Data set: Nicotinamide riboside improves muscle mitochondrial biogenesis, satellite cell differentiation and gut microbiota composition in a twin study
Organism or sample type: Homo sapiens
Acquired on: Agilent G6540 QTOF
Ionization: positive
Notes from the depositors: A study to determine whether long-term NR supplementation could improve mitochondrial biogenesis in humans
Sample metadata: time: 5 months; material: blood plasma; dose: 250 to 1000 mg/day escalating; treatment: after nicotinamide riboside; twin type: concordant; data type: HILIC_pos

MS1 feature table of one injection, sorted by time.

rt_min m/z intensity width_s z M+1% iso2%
7.01 130.086 5.0e2 4 - - -
7.01 184.144 5.0e2 13 - - -
7.01 217.999 4.4e2 6 - - -
7.01 148.110 4.1e2 6 - - -
7.01 240.028 3.9e2 5 - - -
7.02 322.285 4.4e2 15 - - -
7.02 203.063 4.4e2 10 - - -
7.03 56.049 4.9e2 4 - - -
7.03 162.113 4.1e2 5 - - -
7.03 174.125 3.7e2 4 - - -
7.04 237.233 6.0e2 13 - - -
7.04 266.223 5.6e2 3 - - -
7.04 229.199 4.6e2 13 - - -
7.04 285.300 4.4e2 7 - - -
7.04 133.077 4.3e2 10 - - -
7.05 212.142 6.9e2 7 - - -
7.05 283.176 3.9e2 9 - - -
7.06 469.392 5.4e2 13 - - -
7.06 157.169 4.7e2 14 - - -
7.07 364.339 7.1e2 16 - - -
7.07 425.365 3.7e2 7 - - -
7.08 923.021 6.2e2 4 - - -
7.08 152.070 3.7e2 6 - - -
7.09 143.117 6.0e2 10 - - -
7.09 378.320 4.4e2 10 - - -
7.09 428.380 4.1e2 7 - - -
7.10 428.335 5.4e2 5 - - -
7.11 184.986 6.8e2 17 - - -
7.11 225.131 6.6e2 12 - - -
7.11 125.071 4.1e2 3 - - -
7.11 282.280 3.9e2 9 - - -
7.11 124.040 3.9e2 8 - - -
7.11 679.507 3.6e2 10 - - -
7.12 272.234 4.5e2 9 - - -
7.12 367.992 3.7e2 8 - - -
7.13 141.958 7.1e2 11 - - -
7.13 600.468 5.5e2 13 - - -
7.14 513.418 4.1e2 11 - - -
7.15 349.231 1.2e3 2 - - -
7.15 130.096 7.3e2 2 - - -
